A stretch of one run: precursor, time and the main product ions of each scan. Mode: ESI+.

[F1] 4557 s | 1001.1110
strong (>30%): 759.9225 940.9391 983.0715 984.1246
medium (5-30%): 379.4060 474.6576 505.6649 587.8386 621.3763 632.6746 653.6890 676.0055 701.7324 730.1433 745.0934 745.9178 746.9176 758.9205 760.9763 761.7664 916.1287 939.2891 941.9404 948.0592 954.9968 964.8782 966.1249 969.4343

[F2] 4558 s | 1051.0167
strong (>30%): 504.5516 530.6324 784.8636 810.8691
medium (5-30%): 472.5570 498.5519 502.5175 532.5932 754.8849 768.9083 780.9044 782.9121 1033.1555
weak (<5%): 264.2794 475.3745 501.5822 528.6703 666.7042 752.9108 785.7052 794.7754 1034.0626

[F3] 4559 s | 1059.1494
strong (>30%): 1042.1985
medium (5-30%): 1040.9811
weak (<5%): 997.9471 999.1675 999.9482 1024.2324 1043.1375 1050.0533

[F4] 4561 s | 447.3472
strong (>30%): 141.0975 289.0848 307.1607
medium (5-30%): 85.0904 99.0845 430.9560
weak (<5%): 149.0058 286.9138 429.3050

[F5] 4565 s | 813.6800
strong (>30%): 184.0194 795.7521
medium (5-30%): 796.7664
weak (<5%): 184.9242 606.7495 659.7333 715.7744 726.5952 728.3821 753.7166 754.7810 755.7650 778.0168

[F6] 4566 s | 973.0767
strong (>30%): 955.0354 956.0752
medium (5-30%): 630.1262 673.6495 810.6415 913.1226 913.9890 914.9338 938.1849 956.9806
weak (<5%): 300.3293 619.7465 633.8190 689.7155 692.9033 801.9116 821.5322 849.8658 885.8397 899.2023 917.1584 918.0713 919.8654 928.4174 931.9858 939.3663 940.9526 964.7262

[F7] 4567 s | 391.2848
strong (>30%): 149.0056 279.1788
medium (5-30%): 71.0902 113.0647 167.0441 261.1847 373.3139
weak (<5%): 331.3883 374.2206

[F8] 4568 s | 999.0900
strong (>30%): 999.0980
medium (5-30%): 109.1013 123.1165 151.1489 174.9726 184.0739 231.9558 264.2689 474.5056 504.5153 618.3422 727.9272 776.8300 837.8917
weak (<5%): 91.9006 97.1025 119.8457 343.3398 649.8685 799.5203

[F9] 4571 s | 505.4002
strong (>30%): 445.2465 487.4213
medium (5-30%): 283.1160 364.3200 375.3527 417.0199 419.3560 427.3777 433.3042 446.1325 447.3424 461.3223 462.1773 469.4804 488.4861 496.8284
weak (<5%): 357.1903 366.8784 373.3843 381.1306 391.3424 405.3374 415.2463 431.3921 449.4803 460.3763 470.3669 489.1654

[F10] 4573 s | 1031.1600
strong (>30%): 1013.0913 1014.2119
medium (5-30%): 256.2595 356.3718 536.7083 649.4642 650.8199 706.9207 760.8088 773.7500 777.7871 833.6244 858.7391 908.0264 911.0919 917.2040 941.8557 947.7852 955.0992 958.7042 970.8605 971.9084 972.8466 976.0555 995.2074 1014.9670 1022.2317
weak (<5%): 670.6486

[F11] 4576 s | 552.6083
strong (>30%): 296.3576 534.6838 535.6972
medium (5-30%): 297.3228 496.3360

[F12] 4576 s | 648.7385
strong (>30%): 648.7383
weak (<5%): 312.3632 340.3939

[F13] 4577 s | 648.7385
strong (>30%): 630.6571 631.5907

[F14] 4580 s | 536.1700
strong (>30%): 149.0451 281.0515 299.0621 415.0369 476.8708
medium (5-30%): 167.0556 221.0845 223.0634 239.0952 320.9200 341.0182 344.9767 359.0290 417.8577 434.8618 451.8638 477.8733 503.1088
weak (<5%): 297.0823 302.9087 322.9161 358.8445 392.8517 419.8529 433.8534

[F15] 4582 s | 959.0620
strong (>30%): 659.6595 941.1370 942.1302
medium (5-30%): 603.6111 631.7629 646.7727 647.8864 657.6830 899.2103 913.0916 924.1589
weak (<5%): 577.6389 607.6183 633.5009 656.6835 661.8315 687.6404 692.8208 702.8591 787.7025 805.1151 808.9020 899.9958 923.0139 942.8480

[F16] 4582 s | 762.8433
strong (>30%): 184.0736 356.3893
medium (5-30%): 185.0773 186.0780 762.8479
weak (<5%): 125.0001 338.3784

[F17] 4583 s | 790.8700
strong (>30%): 184.0736 300.3264 790.8776
medium (5-30%): 185.0773 186.0780 338.3784
weak (<5%): 121.0288 282.3158 605.5519

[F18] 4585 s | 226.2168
strong (>30%): 166.0938 167.1382 208.1559
medium (5-30%): 100.1358 150.1364 168.2135 184.1700 209.1345
weak (<5%): 169.1488 182.2227 185.0725

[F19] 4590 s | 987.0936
strong (>30%): 970.0596 987.1042
medium (5-30%): 603.6017 687.8447 968.9988
weak (<5%): 926.9277 927.7708 951.3125 968.0635

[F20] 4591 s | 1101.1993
strong (>30%): 106.8909 201.1270 299.9507 558.5676 564.1060 855.2330 917.8521
medium (5-30%): 96.1156 138.1764 162.1465 168.0204 212.1991 291.0515 303.8658 306.8795 435.1886 486.3927 504.7593 549.0727 662.8527 740.6175

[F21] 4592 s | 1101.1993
strong (>30%): 1084.3394
medium (5-30%): 1041.2279 1042.0604 1083.3213
weak (<5%): 580.7393 917.9819 1043.1946 1048.3595 1066.2876

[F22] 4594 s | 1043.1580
strong (>30%): 1025.2726 1026.2081
medium (5-30%): 643.8016 681.5770 743.8296 781.2843 812.3047 832.7134 853.8905 857.4082 866.0994 896.6592 912.9902 916.4309 931.4037 943.1166 968.2460 983.2030 983.9315 987.6943 1007.2052 1008.1926 1011.1992 1013.5938 1024.5934
weak (<5%): 634.3561 654.3077 699.4286

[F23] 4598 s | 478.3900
strong (>30%): 322.9153 360.8393 419.8534
medium (5-30%): 304.9051 418.8589
weak (<5%): 102.1275 110.8560 136.0493 136.0535 227.8004 313.0480 324.0084 346.1082 359.8432 408.2259

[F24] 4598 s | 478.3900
strong (>30%): 418.4553 420.0894 460.2452 461.3060
medium (5-30%): 337.3758 347.0055 351.3364 373.4176 379.2016 389.3570 393.2973 404.2700 419.2578 434.2941 435.0556 436.2784 437.0357 442.4943 443.4332 448.8209 450.3238
weak (<5%): 184.2174 360.3023 361.0139 390.3652 415.3175 433.3060 469.4204

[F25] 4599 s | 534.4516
strong (>30%): 474.1334 475.0059 516.4289 517.3774
medium (5-30%): 255.1813 296.3520 393.3045 415.8935 430.2476 431.1709 433.7054 440.2066 450.3903 457.2355 458.2952 463.0403 464.8344 472.3319 476.2441 477.3439 490.3995 491.2323 492.2257 499.5188 518.3554
weak (<5%): 488.4984 507.0808 526.2448

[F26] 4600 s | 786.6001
strong (>30%): 184.0008
medium (5-30%): 728.6951 768.8153
weak (<5%): 726.6769 728.0839 767.8573 769.7838

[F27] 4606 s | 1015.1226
strong (>30%): 997.2238 998.2244
medium (5-30%): 340.1898 356.4329 479.9292 591.0095 594.5921 603.7113 631.8203 632.8187 665.6024 687.9586 709.8936 715.9254 733.9391 743.9700 771.7604 837.7671 916.0155 926.8307 937.8391 943.2445 954.3838 955.2146 956.3964 971.6675 979.2036 985.3229

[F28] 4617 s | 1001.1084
strong (>30%): 983.0364 984.0616
medium (5-30%): 358.4376 459.3275 614.5570 673.8839 716.7302 726.4778 734.8881 745.8737 747.2478 817.1803 867.0825 869.1217 929.7629 938.0234 939.2688 940.9883 941.7579 943.1277 946.7075 948.2761 955.3682 956.8850 957.9913 965.8146 973.4791 984.9247

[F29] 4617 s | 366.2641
strong (>30%): 306.1962 348.2903 349.2455
medium (5-30%): 109.1424 265.2620 270.2790 279.1477 303.2005 304.2335 307.2053 308.1754 309.1538 321.3233 322.2186 324.2438 330.2602
weak (<5%): 141.0599 199.0648 205.2419 217.0875 240.2437 268.1243 281.1637 290.2888 302.1597 320.2433 323.2483 350.1858

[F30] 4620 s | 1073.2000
strong (>30%): 1055.0829 1056.2646
medium (5-30%): 294.3546 512.4561 677.1097 684.9457 767.8340 774.9658 778.0002 821.8773 831.7335 894.9884 899.5596 944.2964 985.4368 986.4100 1013.1958 1013.9613 1015.0006 1030.8413 1037.3625 1038.3177 1042.8817 1043.9161 1057.1544
weak (<5%): 806.1492 988.6719 999.3793

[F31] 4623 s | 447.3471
strong (>30%): 141.0781 289.0931
medium (5-30%): 85.0709 99.1093 307.1790
weak (<5%): 149.0805 429.4148 431.2229

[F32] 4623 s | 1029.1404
strong (>30%): 1011.1943 1012.2644
medium (5-30%): 267.2542 580.6992 946.3342 969.1736 983.3461 987.1112 992.9678 994.2417 998.9727 1010.5552
weak (<5%): 466.4814 535.2113 560.9128 717.7023 758.6915 765.5316 788.9109 828.6027 870.4855 882.0812 916.1509 925.9760 944.6805 969.8239 976.0414 1012.9780

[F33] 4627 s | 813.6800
strong (>30%): 184.0269 795.8467
medium (5-30%): 184.8871 755.7039 796.7092
weak (<5%): 390.4202 445.5022 606.7856 715.8630 725.6428 726.6826 753.7800 754.7589

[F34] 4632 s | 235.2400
strong (>30%): 118.1229
medium (5-30%): 179.1068
weak (<5%): 105.0337 156.9994 193.0210 207.0806 217.1952

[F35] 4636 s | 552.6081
strong (>30%): 296.3522 534.6979 535.6481
medium (5-30%): 297.3372 496.3265 534.0787

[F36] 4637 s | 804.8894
strong (>30%): 184.0735 356.3892 804.8922
medium (5-30%): 185.0775 300.3263 680.6342
weak (<5%): 95.8834 106.8960 114.9191 125.0006 164.0080 186.1560 223.8095 251.8496 275.8737 310.3460 312.6966 455.5586 475.0943 598.0294 610.8823 664.8843 702.3334

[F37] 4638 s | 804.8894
strong (>30%): 356.3896
medium (5-30%): 786.8324 787.8082
weak (<5%): 184.1006 357.0407 680.7677 744.9944 761.6602

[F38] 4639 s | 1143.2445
strong (>30%): 809.6487 1083.4619 1125.2080 1126.3805
medium (5-30%): 361.4227 448.4494 556.4836 625.9012 659.7996 662.6160 741.7572 780.7316 794.7496 808.8027 852.8204 860.9891 884.8428 891.6492 902.6354 931.0975 950.8134 952.6418 1027.2496 1062.2529 1084.6926 1108.3898 1121.3658 1127.1082

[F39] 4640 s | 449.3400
strong (>30%): 141.0734 291.2403 389.1360 431.3513
medium (5-30%): 142.0956 251.1770 289.0974 290.1910 307.3474 308.1921 309.2570 331.1528 335.2008 361.3347 386.9694 390.1608 391.3880 393.2283 403.2864 405.4835 407.2322 412.1279 413.5028 414.3978 432.3415 433.3227
weak (<5%): 239.2054 332.0859

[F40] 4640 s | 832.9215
strong (>30%): 184.0735 832.9260
medium (5-30%): 185.0769 300.3265 338.3784
weak (<5%): 125.0000 328.3597

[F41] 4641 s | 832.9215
strong (>30%): 300.2918
medium (5-30%): 184.0505 338.3954 773.1399 814.9181 815.8217
weak (<5%): 282.2652 301.1783 328.3663 355.0570 356.0696 426.4637 678.8588 708.6987 744.9508 745.8523 773.7450 774.8435

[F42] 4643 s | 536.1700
strong (>30%): 149.0452 281.0517 299.0623 415.0371 476.8711
medium (5-30%): 167.0558 221.0845 223.0639 239.0953 320.9202 341.0184 344.9769 359.0291 417.8580 451.8627 477.8733 503.1087
weak (<5%): 225.0433 297.0826 302.9096 322.9156 326.9658 358.8452 392.8529 419.8518 433.8529 434.8603

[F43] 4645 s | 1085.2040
strong (>30%): 1067.0544 1068.4480 1085.1941
medium (5-30%): 645.2433 817.1251 832.7946 903.0250 923.8882 1000.5553 1025.5327 1027.4766 1050.2156 1051.2635 1067.8416
weak (<5%): 524.3805 685.0905 693.7623 772.7738 885.1624 897.1188 943.7812 967.3489 970.4546 1010.4612 1022.5405 1023.7463 1026.1976 1049.2062

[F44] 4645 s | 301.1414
strong (>30%): 301.1418
medium (5-30%): 234.8999 240.2325 258.9001 277.8260 282.3166 294.8300
weak (<5%): 119.0857 124.9816 139.9385 188.8399 215.1354 216.8890 240.9454 241.1555 242.1572 245.0788 259.1317 275.8503 276.8185 276.9105 283.1684 283.2031 284.2343 295.8376

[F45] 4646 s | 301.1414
strong (>30%): 240.2446 241.1468 283.3151 284.0967
medium (5-30%): 109.0385 155.1931 171.1629 181.2040 187.0564 189.0547 197.1985 198.2344 199.0461 200.1474 213.2168 223.1269 227.1147 239.2383 243.2313 245.0934 255.2505 256.2690 257.2343 259.3193 266.3059 292.9664
weak (<5%): 128.0992 246.1256

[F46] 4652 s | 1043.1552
strong (>30%): 1025.4028 1026.3594
medium (5-30%): 351.1121 622.8065 631.8232 647.9954 672.3583 673.6409 679.8002 713.8972 726.1847 743.7053 759.1564 772.6837 791.4318 813.9977 910.0624 923.7092 955.0149 956.3854 958.6954 965.0302 983.0580 983.6721 985.4624 987.3621 995.2104 1008.1821

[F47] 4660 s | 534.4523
strong (>30%): 474.1740 475.0343 516.4555 517.4373
medium (5-30%): 347.3157 361.1734 393.4050 400.2191 404.3054 415.9078 417.0775 430.3875 433.9276 446.4720 447.4459 460.7710 461.5396 472.3457 473.4338 476.2234 478.2324 489.2498 490.5745 492.9113 498.3701 499.3746 505.0081 525.5324

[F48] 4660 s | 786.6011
strong (>30%): 184.0430
medium (5-30%): 728.7397 768.8103
weak (<5%): 392.4023 522.4526 726.7512 768.0743 769.7041

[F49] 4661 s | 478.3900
strong (>30%): 322.9150 360.8391 419.8530
medium (5-30%): 304.9046 418.8566
weak (<5%): 106.8976 167.9933 263.9010 281.9102 359.8447 437.8630

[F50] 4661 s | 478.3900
strong (>30%): 420.1354 460.4043 461.3279
medium (5-30%): 360.8549 371.2652 380.0603 390.4167 391.3751 392.2679 393.2067 404.3767 405.2470 417.3636 418.2574 419.2220 421.2253 433.4514 435.8129 442.4493 443.3330 447.3922
weak (<5%): 291.3376 293.2339 375.4371 381.2558 415.3761 434.4219 449.3017

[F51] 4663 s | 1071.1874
strong (>30%): 1053.2172 1054.2512
medium (5-30%): 787.1835 1011.1664 1012.8867
weak (<5%): 352.2765 405.2122 714.0815 736.6638 745.9407 764.5084 779.8258 826.4432 834.5496 861.8871 887.8459 889.6766 901.8221 927.3887 933.6888 966.8120 996.6917 1008.9386 1012.1263 1027.2936 1035.2400 1050.3276 1055.4109

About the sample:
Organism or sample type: Homo sapiens
Mass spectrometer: LTQ Orbitrap Velos
This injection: extract: MPLEx chloroform/methanol, lipid phase; time: 48 h; material: primary human airway epithelial cells; method: lipidomics, positive mode, LC-MS/MS, LTQ Orbitrap Velos; treatment: icMERS-CoV infection
Dataset: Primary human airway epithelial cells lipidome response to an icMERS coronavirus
